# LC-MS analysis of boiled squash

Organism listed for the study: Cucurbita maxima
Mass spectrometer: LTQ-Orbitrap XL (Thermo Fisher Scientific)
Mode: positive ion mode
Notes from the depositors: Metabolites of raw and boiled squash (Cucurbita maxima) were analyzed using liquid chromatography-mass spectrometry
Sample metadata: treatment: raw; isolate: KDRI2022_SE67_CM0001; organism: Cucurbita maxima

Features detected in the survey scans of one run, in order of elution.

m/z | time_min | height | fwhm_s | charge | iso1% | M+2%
409.162 | 36.64 | 8.7e5 | 11 | 1 | 23 | 2
387.180 | 36.64 | 7.9e5 | 10 | 1 | 23 | 2
404.207 | 36.64 | 7.0e5 | 11 | 1 | 25 | -
266.232 | 36.67 | 1.4e6 | 20 | 1 | 14 | 1
249.206 | 36.70 | 4.9e6 | 20 | 1 | 15 | 1
271.188 | 36.70 | 3.4e6 | 21 | 1 | 14 | 1
294.264 | 36.70 | 1.4e6 | 18 | 1 | 15 | -
195.088 | 37.13 | 7.3e5 | 23 | - | - | -
599.409 | 38.09 | 1.2e6 | 15 | 1 | 45 | 8
195.088 | 38.19 | 6.8e5 | 67 | - | - | -
615.404 | 38.38 | 6.5e5 | 15 | 1 | 40 | 9
288.253 | 40.28 | 1.3e6 | 13 | 1 | 17 | 1
478.293 | 40.36 | 8.8e5 | 11 | 1 | 24 | 3
540.946 | 40.61 | 1.3e6 | 902 | - | - | -
599.409 | 40.88 | 2.9e6 | 10 | 1 | 45 | 9
520.340 | 41.49 | 6.5e5 | 14 | 1 | 29 | 3
778.538 | 42.11 | 7.7e5 | 216 | - | - | -
520.340 | 42.35 | 8.4e5 | 15 | 1 | 29 | 4
454.293 | 42.49 | 2.2e6 | 13 | 1 | 23 | 2
583.414 | 42.76 | 7.8e6 | 12 | 1 | 44 | 9
540.612 | 43.50 | 1.6e6 | 897 | - | - | -
782.570 | 44.32 | 2.1e6 | 368 | 1 | 49 | -
756.554 | 45.89 | 1.9e6 | 298 | 1 | 46 | -
496.340 | 45.89 | 1.5e6 | 22 | 1 | 25 | 3
780.554 | 46.86 | 2.5e6 | 171 | 1 | 50 | -
657.412 | 48.01 | 8.8e5 | 76 | 1 | 42 | -
511.209 | 49.64 | 2.1e6 | 9 | 1 | 33 | 5
855.207 | 49.74 | 1.8e6 | 69 | 1 | 76 | 53
850.251 | 49.74 | 1.1e6 | 66 | 1 | 72 | 47
639.402 | 49.92 | 4.3e6 | 36 | 1 | 44 | 11
655.397 | 49.94 | 2.0e6 | 24 | 1 | 42 | 9
599.409 | 49.94 | 8.8e5 | 33 | 1 | 42 | 9
702.214 | 51.56 | 8.9e5 | 20 | - | - | -
379.038 | 52.35 | 1.9e6 | 857 | - | - | -
308.000 | 52.35 | 6.8e5 | 690 | - | - | -
380.032 | 52.37 | 3.8e6 | 857 | 1 | 16 | -
144.982 | 53.03 | 6.6e5 | 41 | - | - | -
144.982 | 53.51 | 9.0e5 | 6 | - | - | -
639.402 | 53.61 | 9.8e6 | 25 | 1 | 45 | 10
599.409 | 53.61 | 5.5e6 | 19 | 1 | 43 | 10
1255.815 | 53.61 | 1.7e6 | 13 | 1 | 87 | 38
617.420 | 53.61 | 7.4e5 | 16 | 1 | 46 | 8
144.982 | 53.78 | 1.1e6 | 19 | - | - | -
144.982 | 53.95 | 9.8e5 | 4 | - | - | -
144.982 | 54.13 | 9.7e5 | 23 | - | - | -
144.982 | 54.28 | 8.9e5 | 8 | - | - | -
144.982 | 54.41 | 1.0e6 | 11 | - | - | -
144.982 | 54.65 | 1.0e6 | 16 | - | - | -
144.982 | 55.01 | 1.1e6 | 53 | - | - | -
256.263 | 55.01 | 7.4e5 | 16 | 1 | 18 | -
1121.623 | 55.38 | 3.6e6 | 23 | 1 | 64 | 24
613.483 | 55.38 | 6.9e5 | 22 | 1 | 44 | 9
591.260 | 55.48 | 1.1e6 | 12 | 1 | 38 | -
282.279 | 55.53 | 8.0e5 | 14 | 1 | 16 | -
929.226 | 55.58 | 7.0e5 | 44 | 1 | 79 | 54
593.276 | 55.71 | 8.6e6 | 15 | 1 | 38 | 8
144.982 | 55.86 | 8.5e5 | 21 | - | - | -
144.982 | 56.09 | 9.6e5 | 17 | - | - | -
591.260 | 56.29 | 1.1e6 | 17 | 1 | 39 | -
623.407 | 56.34 | 4.8e6 | 27 | 1 | 43 | 9
583.415 | 56.34 | 1.8e6 | 23 | 1 | 42 | 9
144.982 | 56.36 | 9.3e5 | 15 | - | - | -
226.951 | 56.80 | 7.0e5 | 7 | - | - | -
144.982 | 56.83 | 3.8e6 | 7 | 1 | 5 | -
650.324 | 56.83 | 2.2e6 | 5 | - | - | -
184.986 | 56.83 | 1.9e6 | 5 | 1 | 5 | 39
125.986 | 56.83 | 1.2e6 | 5 | - | - | -
1283.676 | 56.83 | 1.2e6 | 7 | 1 | 69 | 27
814.988 | 56.83 | 8.9e5 | 5 | 1 | 27 | 99
167.013 | 56.83 | 8.8e5 | 7 | - | - | -
112.018 | 56.86 | 6.9e5 | 7 | - | - | -
158.003 | 56.89 | 2.5e6 | 8 | - | - | -
132.004 | 56.91 | 2.5e6 | 7 | - | - | -
111.020 | 56.91 | 7.6e5 | 7 | - | - | -
